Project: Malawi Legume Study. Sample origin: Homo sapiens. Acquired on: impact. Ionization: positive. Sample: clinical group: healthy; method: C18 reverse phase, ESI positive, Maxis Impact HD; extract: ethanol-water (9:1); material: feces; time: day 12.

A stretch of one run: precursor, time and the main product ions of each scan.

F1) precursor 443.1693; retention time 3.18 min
86.0958 27
99.9797 9
136.0768 14
137.0618 13
142.0598 10
177.0573 9
182.1021 10
247.9445 9
265.1407 10
351.1879 10
356.0265 9
382.2184 9
387.3726 10
443.1674 100

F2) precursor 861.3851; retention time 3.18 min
86.0954 14
104.0559 10
213.1067 10
283.1501 12
454.1577 10
517.8885 9
545.3602 10
736.6591 9
742.3923 14
751.1272 10
768.0795 11
828.3729 11
835.8939 12
861.3875 100

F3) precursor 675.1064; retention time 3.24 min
120.0832 30
130.0643 34
136.0747 29
197.1054 30
270.9299 19
344.0871 24
365.9558 18
440.8982 18
641.5269 20
645.0958 32
650.3186 19
669.3046 26
671.9012 20
675.1088 100

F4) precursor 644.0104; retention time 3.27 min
112.0617 3
116.0718 4
309.9539 5
337.2028 3
390.1031 3
464.5281 3
541.6427 4
602.0125 14
603.0251 5
639.9897 4
641.0098 23
641.5031 4
642.1136 3
644.0086 100

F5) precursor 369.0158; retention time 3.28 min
122.0282 33
127.0103 33
211.0207 34
229.9201 45
247.9390 51
267.9838 30
269.9354 32
311.1584 32
331.0688 40
339.0035 38
339.2252 40
350.0061 31
357.2272 30
360.0132 100

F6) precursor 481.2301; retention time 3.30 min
138.0614 6
217.0363 7
233.1793 5
246.9193 6
315.1447 7
337.2115 5
353.8374 7
360.9785 5
367.1861 6
380.6810 7
409.1329 6
429.1048 8
479.4951 6
481.2349 100

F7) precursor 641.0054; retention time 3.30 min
87.0548 38
139.0876 46
248.9229 38
259.9637 34
280.0917 34
402.8533 45
411.1799 40
422.0036 37
434.9701 39
508.3086 38
515.1109 51
601.9247 38
602.0247 100
641.0023 94

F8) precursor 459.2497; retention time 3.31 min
86.0949 22
137.0596 60
138.0654 14
150.0595 10
264.1639 25
281.1857 74
282.1835 8
293.1077 7
350.8953 7
407.8793 8
411.9854 9
434.0203 7
457.2363 8
459.2528 100

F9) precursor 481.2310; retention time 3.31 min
109.1039 7
136.9801 7
180.0813 8
236.1158 7
258.0644 7
300.1357 9
315.1057 8
339.1270 7
377.1828 11
392.1855 7
419.7199 8
435.9699 10
459.3064 9
481.2335 100

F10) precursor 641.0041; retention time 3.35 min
188.1029 17
214.9173 18
286.9313 18
317.1104 21
360.1267 19
365.0507 16
421.0432 16
455.0097 18
533.0793 21
582.0338 17
592.9663 28
602.0232 44
622.0339 24
641.0013 100

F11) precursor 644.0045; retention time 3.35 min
86.0943 3
270.0458 3
407.8805 4
475.9125 3
575.8004 3
579.8269 3
602.0262 6
603.0228 3
604.4940 4
637.9652 4
641.0053 21
641.4987 7
642.2639 4
644.0140 100

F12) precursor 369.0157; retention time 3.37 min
95.0838 39
191.9606 42
211.1836 45
219.2063 39
227.9262 44
237.1740 40
243.9379 56
247.9323 100
269.9391 40
274.8673 38
297.9861 44
348.7247 51
357.2353 46
369.0206 58

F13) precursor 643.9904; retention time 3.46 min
167.1523 32
265.1663 36
340.1407 32
495.0043 33
517.9977 44
544.0035 34
570.3123 47
573.4664 38
589.5107 35
602.0319 100
617.4932 48
641.0081 35
641.0461 36
641.7350 33

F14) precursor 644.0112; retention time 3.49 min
161.1349 3
185.1691 3
342.0642 3
454.7984 3
516.1865 3
582.0284 3
602.0219 9
620.8301 3
622.0266 4
641.0043 10
641.3791 4
641.5156 9
641.9924 3
644.0095 100

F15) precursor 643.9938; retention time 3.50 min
175.0746 26
326.2993 20
341.2398 24
373.9713 43
490.9982 24
495.8071 26
602.0176 70
603.0394 20
620.2404 24
622.0316 26
641.0018 100
641.4642 25
641.5212 40
641.9946 28

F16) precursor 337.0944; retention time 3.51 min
82.0716 89
133.0786 100
163.1026 68
195.0515 66
220.1195 72
267.0756 53
276.9282 55
283.0291 51
285.7162 66
314.9340 57
317.9670 77
321.9644 83
323.1105 60
332.2204 60

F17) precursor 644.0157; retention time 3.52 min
142.9365 3
184.9728 3
236.8100 3
248.9168 4
307.9677 4
332.1198 3
439.6575 3
513.1904 4
602.0289 7
623.0522 4
641.0005 14
641.3499 5
641.5128 10
644.0111 100

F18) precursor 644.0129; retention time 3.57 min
103.0366 4
316.1367 4
321.0815 5
345.9048 4
437.0421 4
470.0295 5
602.0157 6
602.0711 5
603.0358 5
618.9745 4
641.0067 13
641.4338 4
641.5023 10
644.0114 100

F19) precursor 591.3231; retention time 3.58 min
164.0689 6
224.1410 6
271.1388 5
321.9691 7
343.1279 10
343.1642 100
344.1668 27
345.1776 7
366.1946 5
468.2394 6
513.7682 5
524.9231 6
543.9196 5
591.3169 68

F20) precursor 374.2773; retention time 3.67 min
119.0866 15
145.1038 13
213.1613 18
247.1674 14
247.9296 19
267.9837 15
297.9913 15
337.2535 48
338.0015 18
338.2582 16
338.9909 14
355.2643 100
356.2711 28
374.2804 36

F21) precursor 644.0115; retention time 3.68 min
133.9678 3
160.1369 4
316.1150 3
329.9606 3
544.8661 3
585.0046 3
601.1630 3
602.0211 11
603.0314 5
637.5905 3
640.9485 6
641.0048 19
641.5139 8
644.0125 100

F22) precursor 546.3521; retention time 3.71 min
154.1225 13
156.0781 20
214.0472 16
229.0934 11
287.0919 11
318.8921 11
352.9558 11
389.9664 11
399.4633 15
471.0753 11
492.3165 11
493.3761 11
529.4927 11
546.3596 100

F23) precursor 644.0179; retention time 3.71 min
251.0045 4
258.1153 5
455.7101 4
458.8905 4
505.5127 4
513.7857 5
517.9948 4
530.6136 4
581.6257 4
582.9432 4
602.0146 8
640.9987 16
641.5253 5
644.0109 100

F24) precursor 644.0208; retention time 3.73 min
155.1223 54
181.0971 36
189.0579 37
321.1728 41
410.1975 43
435.9754 42
442.4033 41
522.5408 41
525.7590 38
602.0294 100
610.4551 46
617.5382 57
623.5759 40
640.9913 40

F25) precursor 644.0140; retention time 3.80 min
181.0544 4
307.9557 3
311.0072 4
373.9652 4
457.1292 5
493.1925 4
545.5647 3
556.9849 4
576.8008 4
587.2633 4
602.0249 6
622.0295 4
641.0045 12
644.0132 100

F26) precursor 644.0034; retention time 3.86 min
110.0795 50
216.1073 55
240.8897 55
261.1054 39
312.8777 40
351.0066 51
376.9794 40
379.1652 40
407.0436 42
426.0462 39
568.9264 41
602.0172 50
617.7441 41
641.0018 100

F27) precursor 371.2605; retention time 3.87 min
81.0687 25
204.9747 53
243.9425 46
271.9344 25
274.9336 29
335.2310 25
348.1012 25
349.0064 45
353.2488 100
355.2620 42
358.0106 32
360.0152 42
369.3557 32
371.2600 96

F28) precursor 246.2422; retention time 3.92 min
105.0707 7
106.0853 6
136.0050 8
145.0818 6
183.0935 7
196.0949 6
197.0848 7
203.1297 6
204.9691 6
223.0352 8
224.1250 7
230.1400 6
233.1219 6
246.2453 100

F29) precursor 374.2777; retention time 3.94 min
119.0844 4
131.0849 4
145.1018 4
147.1174 5
159.1163 7
161.1327 4
213.1654 9
227.1810 4
245.1552 5
337.2552 5
355.2639 100
356.2668 26
357.2678 4
374.2775 10

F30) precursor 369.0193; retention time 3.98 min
85.0648 48
185.0596 49
207.1390 67
231.1651 46
244.9321 52
246.9145 48
247.9341 100
276.0556 57
285.9488 64
304.1573 59
311.9506 49
313.9391 49
344.0513 52
344.3129 48

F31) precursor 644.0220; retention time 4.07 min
232.9169 46
265.9502 51
295.0179 46
331.9612 48
368.0464 52
372.8555 46
396.9610 51
551.0214 46
553.6382 49
592.9153 51
603.0317 49
620.7537 48
641.0062 100
641.6984 58

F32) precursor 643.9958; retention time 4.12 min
174.9913 60
184.9694 65
201.1707 58
246.9146 56
248.8944 58
285.1785 54
407.2942 63
558.9108 100
582.9990 65
591.1650 67
617.9716 56
627.2916 58
628.3578 56
641.0105 62

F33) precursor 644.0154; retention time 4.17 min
271.8889 6
272.0946 5
413.3103 7
414.3211 5
447.2532 7
461.0546 7
461.3800 6
498.1534 8
599.9791 5
601.9977 7
631.8069 5
640.9969 15
641.5092 6
644.0109 100

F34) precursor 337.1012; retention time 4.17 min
134.0992 8
139.0409 12
161.8929 8
166.0859 11
174.9875 6
207.1420 9
213.1293 14
250.9373 7
277.1341 7
282.9333 7
296.8622 6
300.1053 7
304.0296 7
337.1046 100

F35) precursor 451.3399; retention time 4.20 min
95.0812 16
112.0833 17
136.0879 19
154.0977 31
180.0739 11
268.9875 13
282.1273 12
297.1017 11
355.2552 12
391.2979 14
414.3139 19
422.8300 12
431.1290 12
451.3385 100

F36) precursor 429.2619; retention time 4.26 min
189.1289 4
197.1364 6
219.0271 5
232.9295 4
313.1956 4
317.1567 7
348.0444 5
378.9997 4
395.2834 5
403.1320 4
406.0208 4
408.4514 5
411.9744 4
429.2644 100

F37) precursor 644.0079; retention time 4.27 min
205.1092 8
260.1184 11
370.0750 7
371.0722 7
410.0811 8
427.9403 8
507.6967 8
519.1750 7
538.0015 8
553.8578 8
602.0302 10
603.0311 9
641.0187 8
644.0111 100

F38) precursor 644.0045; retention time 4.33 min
153.0248 7
153.0719 6
235.1102 7
251.1705 7
303.9585 7
543.3635 7
562.5919 7
579.3165 7
591.9941 8
593.0217 7
602.0480 8
637.6025 7
640.9925 15
644.0111 100

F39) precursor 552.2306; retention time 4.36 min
133.0858 9
395.2263 29
413.2357 40
414.2437 23
417.2266 11
431.2428 43
449.2547 9
493.1997 24
511.2034 50
512.2098 13
527.1967 9
529.2162 100
530.2174 28
531.2264 13

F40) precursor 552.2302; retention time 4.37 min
161.1378 6
269.1061 7
291.1398 7
395.2276 15
396.2309 17
413.2363 47
414.2431 10
431.2490 24
493.1912 20
511.2021 40
512.2054 11
529.2130 100
530.2129 29
531.1916 9

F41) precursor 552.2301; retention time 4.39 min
119.0880 8
395.2243 26
396.2297 6
413.2361 40
414.2368 16
431.2447 19
432.2411 6
451.9712 6
493.1925 23
511.2033 17
529.1639 8
529.2137 100
530.2147 14
531.2146 10

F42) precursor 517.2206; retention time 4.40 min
124.0826 15
142.9381 100
160.9482 14
161.1028 9
177.1049 7
181.1189 9
331.0765 7
440.1802 9
448.5313 10
470.5060 9
472.0447 9
490.2333 9
492.9923 8
517.2176 65

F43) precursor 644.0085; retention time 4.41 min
250.2974 9
250.9439 10
316.3333 6
427.1847 10
511.2060 7
559.1910 6
567.1757 9
573.1838 7
602.0268 7
604.2257 6
640.9891 8
641.4885 6
641.5174 6
644.0098 100

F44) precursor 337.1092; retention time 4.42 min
161.0839 5
169.1003 6
192.8779 10
201.0350 7
202.1633 5
212.9594 7
215.2282 6
235.1272 6
257.1932 5
269.1396 5
284.0851 7
296.1814 7
302.0929 5
337.1059 100

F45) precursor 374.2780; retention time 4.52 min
135.1163 3
145.1008 4
159.1174 5
213.1668 6
227.1779 5
239.1808 7
245.1557 5
247.1720 4
254.2039 4
273.1834 5
337.2481 3
355.2642 100
356.2677 25
374.2758 17

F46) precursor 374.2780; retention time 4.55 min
145.1015 5
159.1163 7
199.1488 6
213.1649 6
227.1790 5
239.1802 10
245.1547 7
254.2037 6
273.1848 4
337.2544 5
355.2635 100
356.2672 30
357.2725 4
374.2783 9

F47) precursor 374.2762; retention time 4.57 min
145.1015 5
157.1014 5
159.1139 5
199.1507 5
213.1642 4
227.1421 4
227.1789 4
239.1790 6
245.1535 6
255.2113 4
337.2493 5
355.2633 100
356.2671 30
374.2775 9

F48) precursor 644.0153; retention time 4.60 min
223.0670 10
231.0546 11
384.9002 11
395.7112 12
404.1874 11
470.0224 11
478.9163 13
584.2987 13
585.0999 11
602.0325 12
619.2256 16
622.0190 16
641.0176 14
644.0118 100

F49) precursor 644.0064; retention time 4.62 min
97.1041 11
145.0279 11
191.9619 11
311.1880 18
322.8892 10
463.3519 11
478.7762 16
515.9688 12
573.2853 10
593.1819 10
603.0437 9
627.9874 12
642.3640 12
644.0123 100

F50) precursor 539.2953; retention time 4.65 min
142.9389 13
162.1141 10
188.9236 8
230.0229 8
338.1421 8
358.9335 9
377.7930 11
437.2455 10
441.2689 8
441.3305 100
442.1349 12
442.3344 32
459.3540 46
536.3846 9

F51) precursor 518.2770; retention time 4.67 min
339.1992 7
395.2212 11
401.3388 8
413.2366 57
414.2397 20
431.2473 48
432.2530 17
449.2558 46
450.2628 12
467.2661 100
468.2726 33
490.2838 6
495.2630 39
496.2669 7

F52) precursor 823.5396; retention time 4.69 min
357.2812 33
413.2416 51
414.2403 15
415.2534 11
431.2505 39
432.2498 19
449.2568 68
450.2720 10
453.2530 10
467.2663 100
468.2646 27
655.2179 12
715.8476 10
823.5318 83

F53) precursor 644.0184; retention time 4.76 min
99.9878 5
177.0195 5
260.1190 5
271.9627 5
325.0416 5
326.8557 5
327.9512 5
350.8653 5
432.0769 6
469.7066 5
621.9962 5
639.7809 6
641.4942 12
644.0111 100

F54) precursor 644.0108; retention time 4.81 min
172.9418 8
263.1830 8
311.1169 9
364.6727 9
390.8791 10
401.0479 8
471.3733 8
486.4853 8
573.1520 8
582.0225 10
595.2788 8
611.0618 8
611.1425 9
644.0106 100

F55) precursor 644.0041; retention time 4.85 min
141.0304 10
228.9380 11
265.1674 13
283.0274 9
334.0982 9
375.1949 11
431.9276 9
447.2284 10
478.8168 12
555.5914 12
587.2374 10
622.3628 11
641.0052 11
644.0089 100

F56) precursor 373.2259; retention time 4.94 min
107.0837 100
169.1609 53
206.9761 61
252.9383 64
280.1152 56
331.2151 53
340.0762 64
342.0233 59
348.7193 67
349.0092 83
349.1904 69
349.2360 56
355.2601 77
358.0263 53

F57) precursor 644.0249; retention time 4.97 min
102.0178 70
313.0966 75
378.9859 72
383.0422 80
406.0477 82
421.2385 100
508.4162 75
510.5070 75
537.2471 70
554.3270 72
572.9968 75
575.3375 85
640.9902 97
641.3617 70

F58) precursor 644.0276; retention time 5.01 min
162.1353 51
254.9320 51
270.9294 51
334.0532 89
398.0837 51
400.9295 53
407.0227 60
462.2127 79
493.6764 53
502.0232 100
507.0778 49
534.1105 57
602.0350 57
615.1002 70

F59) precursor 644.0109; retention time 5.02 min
83.0223 9
131.0666 9
170.0905 10
333.1673 11
452.0189 9
493.9873 10
582.0125 9
597.9849 13
598.3812 11
602.0143 9
629.7703 9
640.9622 9
641.0182 12
644.0115 100

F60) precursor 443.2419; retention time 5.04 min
112.9884 6
281.1002 5
284.0613 5
311.9485 5
339.0044 5
341.2331 6
359.0986 6
383.0723 6
399.1634 14
400.1761 8
401.1664 6
415.1990 6
422.9931 5
443.2363 100
